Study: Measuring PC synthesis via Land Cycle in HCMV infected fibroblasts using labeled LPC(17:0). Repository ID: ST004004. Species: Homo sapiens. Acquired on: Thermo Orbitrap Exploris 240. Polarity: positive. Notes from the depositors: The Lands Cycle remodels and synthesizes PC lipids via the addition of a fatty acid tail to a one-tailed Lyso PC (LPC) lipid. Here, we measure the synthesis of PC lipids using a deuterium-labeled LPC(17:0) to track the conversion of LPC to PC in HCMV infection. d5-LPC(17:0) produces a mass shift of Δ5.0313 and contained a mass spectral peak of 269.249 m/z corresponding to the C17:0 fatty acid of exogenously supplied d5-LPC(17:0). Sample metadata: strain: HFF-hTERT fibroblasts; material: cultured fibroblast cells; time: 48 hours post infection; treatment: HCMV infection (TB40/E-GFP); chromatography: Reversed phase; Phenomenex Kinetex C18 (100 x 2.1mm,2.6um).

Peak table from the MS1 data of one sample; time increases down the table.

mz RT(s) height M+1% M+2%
500.4056 353 2.2e5 65 -
584.9420 353 1.1e5 62 -
366.7771 353 1.1e5 - -
441.3340 353 9.7e4 - -
596.5097 353 8.9e4 - -
1372.7952 354 1.1e5 75 -
722.5327 354 1.7e5 57 -
807.5536 354 1.1e5 - -
326.3417 354 1.0e5 - -
649.4635 354 9.5e4 - -
562.9291 355 1.1e5 - -
778.5588 355 9.0e4 - -
798.5881 356 9.6e5 66 17
464.3733 356 7.2e5 39 -
435.3217 356 5.2e5 26 -
1169.7147 356 5.2e5 63 22
261.1485 356 3.0e5 - -
429.2403 356 3.0e5 24 -
1191.6966 356 2.9e5 60 27
490.3891 356 2.1e5 - -
529.4263 356 1.8e5 49 -
736.5483 356 1.4e5 59 -
1057.8456 356 1.3e5 64 -
750.5997 356 9.6e4 - -
537.9393 356 1.6e5 44 -
415.3568 356 8.4e4 - -
783.5746 357 2.6e5 60 -
266.2842 357 1.7e5 - -
443.2896 357 1.1e5 - -
340.3211 357 9.9e4 - -
815.6024 357 8.4e4 - -
552.4832 357 8.4e4 - -
1356.7998 357 7.1e5 75 30
1378.7817 357 6.6e5 76 31
393.2980 357 5.7e5 32 -
259.1903 357 4.7e5 19 -
1373.8272 357 4.3e5 77 33
700.8855 357 3.4e5 62 -
430.3890 357 2.3e5 - -
383.3308 357 2.2e5 - -
388.3423 357 2.1e5 - -
711.8763 357 1.9e5 56 -
423.3233 357 1.6e5 - -
796.5427 357 1.5e5 - -
737.6250 357 1.5e5 54 -
480.3952 357 1.2e5 - -
438.3342 357 9.4e4 - -
742.5007 357 8.4e4 - -
401.3415 358 6.0e5 32 -
458.4205 358 3.4e5 32 -
757.5957 358 1.9e5 - -
476.3947 358 1.3e5 - -
425.3238 358 1.2e5 - -
784.5463 358 1.2e5 - -
241.1798 358 1.1e5 - -
414.4306 358 9.9e4 - -
1063.7980 358 9.2e4 - -
345.3363 359 8.3e5 22 -
571.3968 359 5.9e5 30 -
369.3516 359 2.9e5 - -
691.4758 359 2.3e5 38 -
776.2325 359 2.1e5 68 54
540.9155 359 1.4e5 - -
532.4022 359 1.2e5 - -
502.4617 359 1.0e5 - -
721.4853 359 1.0e5 - -
814.6029 359 9.3e4 - -
522.4279 359 8.7e4 - -
680.5222 359 8.6e4 - -
259.1691 359 8.6e4 - -
795.6670 359 5.1e5 45 -
566.4414 359 2.6e5 26 -
992.7399 359 1.4e5 85 -
716.5293 359 1.3e5 50 -
566.9604 359 1.1e5 - -
366.3241 359 9.3e4 - -
650.5358 359 8.4e4 - -
1197.6835 360 4.8e5 64 29
350.3418 360 4.0e5 27 -
1191.6622 360 2.2e5 54 -
1219.7087 360 1.1e5 - -
1170.7484 360 1.0e5 - -
1259.6564 360 8.5e4 - -
1201.6984 361 1.7e5 58 42
599.8473 361 1.5e5 55 -
610.3369 361 1.1e5 62 -
647.5122 361 1.0e5 - -
1176.2042 361 1.0e5 - -
700.5727 361 9.2e4 - -
580.4329 361 8.2e4 - -
510.3894 361 1.9e5 61 -
1019.7721 361 1.7e5 60 -
752.5149 361 1.4e5 - -
607.3282 361 9.3e4 75 -
853.7089 363 8.7e5 50 -
540.4258 363 3.2e5 32 -
792.5743 363 1.7e5 49 -
429.0885 363 1.6e5 - -
967.6327 363 1.4e5 69 -
404.3734 363 1.3e5 - -
510.4284 363 1.2e5 - -
836.6831 363 9.4e4 - -
662.4757 363 9.0e4 - -
386.2722 363 8.4e4 - -
409.3289 364 1.1e6 26 -
369.3362 364 5.8e5 29 -
387.3470 364 5.6e5 24 -
760.5487 364 2.7e5 45 -
750.5640 364 2.6e5 - -
772.5486 364 1.9e5 - -
323.2256 364 1.9e5 - -
431.2899 364 1.6e5 - -
996.6470 364 1.6e5 70 -
407.3131 364 1.5e5 - -
405.2998 364 1.5e5 - -
273.0910 364 9.0e4 - -
393.3342 364 8.7e4 - -
804.5749 364 8.5e4 - -
606.4494 364 3.9e5 38 -
975.7454 364 3.2e5 44 -
329.2428 364 2.2e5 - -
884.5437 364 2.1e5 61 -
383.2834 364 2.0e5 - -
391.2134 364 1.8e5 - -
708.4894 364 1.8e5 - -
488.3761 364 1.7e5 - -
962.6771 364 1.6e5 77 -
282.2791 364 1.4e5 - -
607.4963 364 1.3e5 - -
254.2479 364 1.2e5 - -
819.5938 364 1.2e5 - -
816.5745 364 9.7e4 - -
303.3046 365 8.0e5 21 -
912.7536 365 5.1e5 28 -
697.6580 365 4.3e5 35 -
429.3727 365 4.1e5 - -
425.4464 365 3.3e5 37 -
397.4152 365 3.3e5 29 -
254.2842 365 3.0e5 24 -
746.5331 365 2.3e5 41 -
268.2636 365 1.8e5 - -
818.5899 365 1.4e5 - -
750.6004 365 1.3e5 - -
651.4788 365 1.3e5 - -
1393.8005 365 1.3e5 - -
376.2977 365 1.1e5 - -
411.4307 365 1.1e5 - -
593.5978 365 1.1e5 - -
471.2140 365 1.1e5 - -
240.2322 365 1.0e5 - -
212.2009 365 8.9e4 - -
697.4662 365 8.9e4 - -
458.3051 365 8.7e4 - -
296.2948 366 1.9e5 - -
1370.8148 366 1.9e5 83 -
523.2993 366 1.5e5 53 -
621.6290 366 8.5e4 - -
1156.7376 366 4.0e5 44 -
878.7808 366 2.4e5 63 -
673.5280 366 2.2e5 59 -
616.4627 366 2.2e5 25 -
1178.7200 366 2.2e5 - -
1387.8416 366 1.1e5 - -
367.3360 366 1.1e5 - -
751.6023 366 1.0e5 - -
718.5362 366 9.8e4 - -
506.4416 366 9.1e4 - -
770.5316 366 8.2e4 - -
911.7503 367 7.5e5 - -
385.3467 367 2.0e5 - -
734.5328 367 1.8e5 47 -
824.5443 367 1.6e5 81 34
720.5172 367 1.5e5 - -
490.3162 367 1.3e5 - -
1392.7984 367 1.3e5 - -
459.2004 367 1.2e5 - -
535.3966 367 1.2e5 - -
889.4991 367 1.0e5 66 -
836.5431 367 9.6e4 - -
758.5326 367 8.8e4 - -
626.2346 367 8.8e4 - -
497.3814 367 8.4e4 - -
969.7925 368 3.6e5 66 -
650.4754 368 3.1e5 - -
425.3390 368 2.7e5 - -
674.5049 368 1.8e5 41 -
541.4462 368 1.6e5 - -
798.5637 368 1.5e5 - -
829.4991 368 1.4e5 75 -
756.5159 368 1.1e5 - -
752.5880 368 1.0e5 - -
886.5558 368 9.6e4 - -
628.5510 368 8.3e5 42 -
931.7190 368 6.8e5 42 15
600.5197 368 5.7e5 39 8
614.5354 368 3.9e5 - -
790.5949 368 2.3e5 72 -
719.5698 368 2.1e5 - -
585.4840 368 1.4e5 - -
817.5465 368 1.3e5 47 -
